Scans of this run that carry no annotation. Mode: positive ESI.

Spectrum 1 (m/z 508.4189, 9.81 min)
peaks = [
    (284.299, 100),
    (256.267, 88),
    (438.267, 88),
    (329.191, 82),
    (210.112, 76),
    (97.105, 72),
    (243.064, 72),
    (295.196, 72),
    (447.391, 72),
    (463.268, 72),
    (180.101, 70),
    (259.179, 70),
    (374.231, 70),
    (485.393, 70),
    (253.138, 69),
    (381.200, 68),
    (487.273, 66),
    (487.849, 66),
    (223.091, 64),
    (373.214, 64),
    (428.359, 61),
    (475.785, 59),
    (499.344, 58),
    (506.546, 58),
    (254.139, 57),
    (499.855, 57),
    (172.119, 55),
    (333.273, 55),
    (376.463, 55),
    (481.296, 54),
    (505.350, 53),
    (506.385, 53),
    (388.367, 51),
    (437.226, 51)
]

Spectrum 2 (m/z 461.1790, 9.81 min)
peaks = [
    (459.342, 100),
    (450.740, 78),
    (175.081, 68),
    (363.287, 68),
    (413.923, 66),
    (441.263, 66),
    (391.196, 61),
    (265.850, 60),
    (361.140, 60),
    (268.309, 58),
    (382.230, 57),
    (197.120, 56),
    (362.264, 55),
    (383.324, 55),
    (286.021, 53),
    (344.260, 53),
    (181.107, 52),
    (427.379, 52),
    (461.174, 52),
    (308.887, 51),
    (394.216, 49),
    (233.226, 48),
    (355.264, 48),
    (393.223, 48),
    (437.101, 48),
    (458.372, 48),
    (341.195, 47),
    (311.284, 45)
]

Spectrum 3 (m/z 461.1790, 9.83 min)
peaks = [
    (427.352, 100),
    (459.391, 66),
    (459.361, 63),
    (459.223, 49),
    (459.323, 49),
    (217.130, 47),
    (393.252, 47),
    (193.089, 44),
    (188.101, 43),
    (420.364, 43),
    (209.017, 42),
    (155.155, 41),
    (240.968, 41),
    (158.981, 39),
    (429.450, 38),
    (267.178, 38),
    (254.151, 37),
    (295.172, 37),
    (394.228, 37),
    (258.132, 36),
    (293.295, 36),
    (459.450, 36),
    (306.897, 36),
    (122.105, 35),
    (256.956, 34),
    (299.117, 34),
    (321.188, 33),
    (414.806, 33),
    (429.281, 33),
    (441.384, 33),
    (453.790, 33),
    (226.948, 32),
    (265.963, 32),
    (187.948, 31),
    (440.824, 31),
    (308.887, 30)
]

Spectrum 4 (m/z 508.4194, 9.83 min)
peaks = [
    (471.114, 100),
    (424.155, 87),
    (506.353, 87),
    (256.295, 84),
    (373.723, 76),
    (257.302, 72),
    (243.121, 67),
    (256.268, 65),
    (488.323, 65),
    (505.190, 65),
    (257.264, 64),
    (232.126, 61),
    (245.072, 60),
    (304.902, 59),
    (392.199, 59),
    (439.200, 59),
    (232.985, 57),
    (109.062, 56),
    (443.297, 56),
    (499.854, 55),
    (447.235, 53),
    (222.951, 52),
    (166.944, 51),
    (336.265, 51),
    (435.363, 51),
    (284.343, 49),
    (349.203, 49),
    (469.364, 49)
]

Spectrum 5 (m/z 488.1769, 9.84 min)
peaks = [
    (477.833, 100),
    (485.378, 82),
    (485.292, 79),
    (226.953, 74),
    (486.294, 62),
    (194.103, 53),
    (447.246, 52),
    (451.377, 52),
    (485.801, 49),
    (467.297, 48),
    (402.197, 47),
    (359.213, 46),
    (129.056, 44),
    (359.187, 44),
    (205.200, 43),
    (385.216, 43),
    (413.214, 43),
    (120.993, 42),
    (477.344, 42),
    (165.090, 41),
    (275.101, 41),
    (195.038, 40),
    (313.066, 40),
    (485.158, 39),
    (359.115, 38),
    (350.871, 37),
    (271.119, 36),
    (471.315, 36)
]

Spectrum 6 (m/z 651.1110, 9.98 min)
peaks = [
    (559.273, 100),
    (649.446, 41),
    (587.262, 35),
    (560.279, 24),
    (633.310, 22),
    (634.310, 20),
    (577.286, 18),
    (561.284, 17),
    (503.242, 14),
    (532.238, 14),
    (493.318, 13),
    (578.288, 13),
    (221.139, 13),
    (393.343, 13),
    (239.152, 13),
    (434.886, 13),
    (531.240, 13),
    (171.117, 12),
    (472.893, 12),
    (477.222, 12),
    (523.266, 12),
    (637.116, 12),
    (266.139, 12),
    (648.610, 12),
    (390.200, 12),
    (606.443, 12),
    (242.047, 11),
    (549.282, 11),
    (210.132, 11),
    (299.086, 11),
    (226.141, 11),
    (501.235, 11),
    (280.254, 10),
    (647.387, 10),
    (411.287, 10),
    (562.287, 10)
]

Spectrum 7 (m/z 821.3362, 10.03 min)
peaks = [
    (226.952, 100),
    (235.205, 91),
    (158.973, 82),
    (156.943, 80),
    (494.592, 79),
    (570.456, 77),
    (667.322, 76),
    (135.044, 74),
    (565.363, 74),
    (305.184, 73),
    (420.349, 73),
    (457.346, 73),
    (201.124, 71),
    (488.148, 71),
    (191.151, 70),
    (512.358, 70),
    (546.139, 70),
    (716.471, 70),
    (362.923, 68),
    (429.244, 68),
    (522.591, 68),
    (614.290, 68),
    (755.455, 68),
    (410.118, 67),
    (401.228, 65),
    (628.038, 65),
    (235.089, 64),
    (213.041, 62),
    (369.331, 62),
    (455.307, 62),
    (345.265, 61),
    (350.010, 61),
    (475.264, 61),
    (533.324, 61),
    (627.410, 61),
    (652.401, 61)
]

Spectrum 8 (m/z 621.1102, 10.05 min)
peaks = [
    (561.284, 100),
    (562.285, 70),
    (593.271, 53),
    (150.128, 40),
    (460.225, 20),
    (619.398, 19),
    (492.252, 17),
    (533.291, 16),
    (461.227, 15),
    (459.210, 15),
    (592.261, 15),
    (231.090, 13),
    (233.930, 13),
    (306.140, 13),
    (503.251, 13),
    (230.253, 13),
    (446.200, 13),
    (448.215, 13),
    (547.268, 13),
    (207.094, 12),
    (419.344, 12),
    (519.262, 12),
    (280.090, 12),
    (561.370, 11),
    (586.372, 11),
    (580.297, 11),
    (319.115, 11),
    (316.930, 10),
    (536.254, 10),
    (619.499, 10),
    (281.938, 10),
    (487.242, 10),
    (416.874, 10),
    (474.243, 10),
    (397.307, 10),
    (451.292, 10)
]

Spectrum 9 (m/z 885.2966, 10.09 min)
peaks = [
    (495.299, 100),
    (496.302, 33),
    (413.266, 26),
    (414.270, 10),
    (497.301, 8),
    (494.565, 6),
    (301.142, 3),
    (495.568, 2),
    (415.269, 2)
]

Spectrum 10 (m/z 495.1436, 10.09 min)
peaks = [
    (414.267, 100),
    (226.951, 66),
    (492.281, 54),
    (493.230, 53),
    (108.081, 50),
    (113.061, 43),
    (349.987, 42),
    (388.397, 41),
    (204.988, 40),
    (493.322, 40),
    (162.018, 39),
    (235.174, 38),
    (105.072, 35),
    (208.847, 34),
    (289.192, 34),
    (149.039, 34),
    (492.557, 34),
    (181.085, 33),
    (269.956, 33),
    (453.194, 33),
    (464.269, 33),
    (399.101, 31),
    (214.015, 31),
    (362.922, 31),
    (266.180, 30),
    (341.315, 30),
    (423.155, 30),
    (281.194, 29),
    (471.236, 29),
    (492.822, 29),
    (222.929, 28),
    (455.350, 28),
    (430.951, 27),
    (349.157, 27),
    (357.273, 27),
    (493.553, 26)
]

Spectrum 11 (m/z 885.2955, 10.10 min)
peaks = [
    (495.300, 100),
    (413.268, 38),
    (496.302, 35),
    (494.567, 13),
    (414.271, 13),
    (495.564, 7),
    (497.320, 6),
    (415.269, 6),
    (301.141, 5),
    (492.539, 5),
    (226.956, 5),
    (362.925, 4),
    (752.204, 4),
    (181.085, 4),
    (551.240, 3),
    (149.025, 3),
    (494.672, 3),
    (883.594, 3),
    (414.380, 3),
    (495.241, 3),
    (513.311, 3),
    (117.053, 3),
    (500.351, 3),
    (587.400, 3),
    (793.251, 3),
    (207.097, 3),
    (387.011, 3),
    (447.921, 3),
    (775.428, 3),
    (204.184, 3),
    (252.144, 3),
    (490.379, 3),
    (223.064, 3),
    (391.282, 3),
    (415.309, 3),
    (491.292, 3)
]

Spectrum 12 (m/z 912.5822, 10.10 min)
peaks = [
    (522.597, 100),
    (523.600, 43),
    (524.606, 12),
    (413.269, 6),
    (525.609, 3),
    (520.581, 2)
]

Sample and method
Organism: Cyanobacteria
Acquired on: maXis
Preparation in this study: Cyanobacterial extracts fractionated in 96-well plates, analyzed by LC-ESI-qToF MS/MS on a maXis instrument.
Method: LC-ESI-qToF MS/MS, maXis
Project: Cyanobacteria
Repository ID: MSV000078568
